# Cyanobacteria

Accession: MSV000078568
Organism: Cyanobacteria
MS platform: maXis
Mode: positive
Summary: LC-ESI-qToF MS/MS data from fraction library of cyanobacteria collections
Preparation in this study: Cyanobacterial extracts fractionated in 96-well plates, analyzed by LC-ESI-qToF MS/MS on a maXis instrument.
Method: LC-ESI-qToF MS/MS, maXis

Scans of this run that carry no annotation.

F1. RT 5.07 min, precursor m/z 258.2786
185.038 / 11, 189.105 / 11, 204.135 / 10, 205.145 / 11, 207.174 / 11
219.095 / 15, 255.136 / 10, 256.186 / 10, 256.266 / 14, 258.278 / 100

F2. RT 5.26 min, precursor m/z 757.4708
176.024 / 5, 234.143 / 6, 350.880 / 5, 386.229 / 7, 445.155 / 7
565.204 / 5, 705.502 / 6, 726.711 / 5, 736.498 / 7, 757.469 / 100

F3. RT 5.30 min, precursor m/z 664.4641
147.002 / 14, 177.110 / 16, 180.079 / 15, 193.122 / 13, 233.187 / 28
277.217 / 28, 346.224 / 13, 483.257 / 12, 647.430 / 25, 664.462 / 100

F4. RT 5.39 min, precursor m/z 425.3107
253.214 / 32, 290.196 / 47, 291.160 / 25, 299.202 / 30, 309.172 / 100
310.172 / 26, 327.183 / 61, 416.300 / 33, 416.799 / 26, 425.307 / 83

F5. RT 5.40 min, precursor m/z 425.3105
235.204 / 29, 253.213 / 21, 290.199 / 81, 291.161 / 24, 299.204 / 47
299.707 / 22, 309.172 / 82, 327.183 / 90, 416.303 / 53, 425.310 / 100

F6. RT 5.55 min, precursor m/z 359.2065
145.102 / 6, 225.135 / 6, 228.127 / 6, 293.207 / 100, 294.211 / 15
297.176 / 6, 299.202 / 11, 323.172 / 9, 333.193 / 7, 357.147 / 10

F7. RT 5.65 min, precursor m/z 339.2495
114.048 / 4, 139.121 / 4, 153.087 / 4, 159.105 / 4, 163.073 / 6
229.118 / 4, 246.103 / 4, 296.002 / 4, 337.197 / 48, 339.249 / 100

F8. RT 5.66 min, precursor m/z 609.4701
96.885 / 7, 129.988 / 8, 224.019 / 8, 293.209 / 13, 295.160 / 10
339.250 / 100, 340.250 / 34, 405.313 / 8, 527.773 / 8, 567.483 / 8

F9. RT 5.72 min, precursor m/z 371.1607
173.173 / 9, 193.159 / 9, 217.200 / 12, 235.198 / 8, 288.926 / 8
293.207 / 49, 295.222 / 8, 301.161 / 8, 357.067 / 8, 371.163 / 100

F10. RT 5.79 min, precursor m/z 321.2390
137.055 / 12, 168.969 / 7, 201.165 / 10, 243.096 / 6, 246.153 / 7
259.216 / 6, 278.238 / 7, 305.211 / 19, 319.218 / 10, 321.237 / 100

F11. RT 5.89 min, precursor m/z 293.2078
133.097 / 6, 151.110 / 10, 160.132 / 6, 161.132 / 7, 163.144 / 6
171.118 / 5, 260.148 / 6, 277.215 / 26, 278.224 / 6, 293.207 / 100

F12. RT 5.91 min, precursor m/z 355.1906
95.083 / 3, 179.063 / 5, 180.071 / 2, 284.047 / 2, 292.205 / 2
295.184 / 2, 299.181 / 2, 319.020 / 2, 323.221 / 3, 355.190 / 100

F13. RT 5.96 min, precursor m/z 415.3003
136.969 / 6, 149.129 / 6, 182.080 / 7, 195.064 / 7, 286.990 / 6
352.272 / 10, 359.987 / 8, 371.151 / 7, 384.979 / 6, 415.302 / 100

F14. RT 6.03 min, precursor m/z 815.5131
164.916 / 7, 225.126 / 8, 343.139 / 7, 365.183 / 7, 469.263 / 7
541.080 / 8, 624.348 / 8, 751.478 / 7, 807.420 / 7, 815.510 / 100

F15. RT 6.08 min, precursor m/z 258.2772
133.070 / 6, 151.145 / 5, 161.051 / 5, 165.172 / 6, 219.095 / 5
225.110 / 5, 246.118 / 6, 256.261 / 11, 256.299 / 39, 258.279 / 100

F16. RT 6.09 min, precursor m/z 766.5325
132.094 / 24, 178.116 / 28, 234.146 / 25, 273.227 / 23, 387.193 / 24
411.153 / 24, 609.802 / 32, 681.701 / 25, 763.534 / 28, 766.527 / 100

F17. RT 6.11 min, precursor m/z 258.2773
147.116 / 7, 198.947 / 7, 199.945 / 6, 219.210 / 6, 240.265 / 7
256.139 / 6, 256.190 / 6, 256.265 / 8, 256.297 / 57, 258.278 / 100

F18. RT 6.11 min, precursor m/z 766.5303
133.087 / 38, 150.068 / 35, 270.975 / 35, 444.854 / 37, 492.884 / 38
495.290 / 40, 506.189 / 40, 619.316 / 33, 754.903 / 40, 766.530 / 100

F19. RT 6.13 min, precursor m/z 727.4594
153.087 / 3, 327.170 / 3, 413.287 / 3, 414.279 / 3, 432.999 / 3
504.042 / 3, 723.506 / 3, 724.501 / 5, 725.453 / 3, 727.457 / 100

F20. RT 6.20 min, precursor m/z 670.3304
229.142 / 6, 281.144 / 5, 288.912 / 5, 289.136 / 6, 328.958 / 6
331.185 / 6, 521.247 / 5, 637.371 / 6, 668.359 / 6, 670.328 / 100

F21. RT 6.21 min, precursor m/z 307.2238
112.988 / 9, 127.905 / 9, 129.073 / 8, 157.075 / 10, 227.188 / 8
250.866 / 8, 305.097 / 8, 305.153 / 10, 305.191 / 9, 307.225 / 100

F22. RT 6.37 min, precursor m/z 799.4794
140.153 / 6, 226.954 / 8, 381.166 / 6, 432.258 / 7, 472.866 / 7
519.321 / 8, 643.965 / 7, 779.517 / 8, 787.378 / 7, 799.480 / 100

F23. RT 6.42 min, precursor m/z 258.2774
87.015 / 8, 114.029 / 10, 145.016 / 8, 192.065 / 9, 195.058 / 8
218.071 / 9, 220.116 / 10, 227.131 / 8, 240.140 / 10, 258.276 / 100

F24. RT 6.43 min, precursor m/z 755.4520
150.066 / 4, 158.952 / 4, 193.086 / 5, 230.195 / 5, 291.112 / 5
350.891 / 5, 478.387 / 4, 605.446 / 5, 751.603 / 4, 755.452 / 100

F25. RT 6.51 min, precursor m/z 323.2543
181.155 / 8, 222.152 / 9, 241.956 / 8, 280.097 / 7, 283.270 / 8
294.204 / 7, 305.060 / 7, 321.164 / 7, 321.199 / 7, 323.256 / 100

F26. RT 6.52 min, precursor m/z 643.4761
146.111 / 3, 157.103 / 3, 264.831 / 3, 339.195 / 3, 438.138 / 3
441.896 / 4, 449.273 / 3, 463.299 / 3, 640.407 / 4, 643.477 / 100

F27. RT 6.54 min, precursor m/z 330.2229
118.073 / 12, 131.130 / 10, 145.095 / 11, 170.993 / 10, 173.184 / 10
225.192 / 12, 289.149 / 12, 304.932 / 11, 312.284 / 16, 330.221 / 100

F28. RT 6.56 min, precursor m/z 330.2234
126.972 / 7, 130.998 / 7, 137.132 / 7, 221.231 / 8, 249.199 / 7
278.148 / 8, 289.190 / 10, 305.209 / 8, 313.301 / 7, 330.222 / 100

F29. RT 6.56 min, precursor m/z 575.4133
121.068 / 4, 125.100 / 4, 277.173 / 4, 282.199 / 4, 288.926 / 4
304.017 / 4, 500.362 / 4, 573.326 / 6, 573.445 / 4, 575.412 / 100

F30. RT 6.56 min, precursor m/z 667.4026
220.932 / 4, 359.218 / 4, 439.150 / 5, 629.054 / 4, 645.466 / 5
663.459 / 8, 664.455 / 16, 665.210 / 4, 665.473 / 11, 667.404 / 100
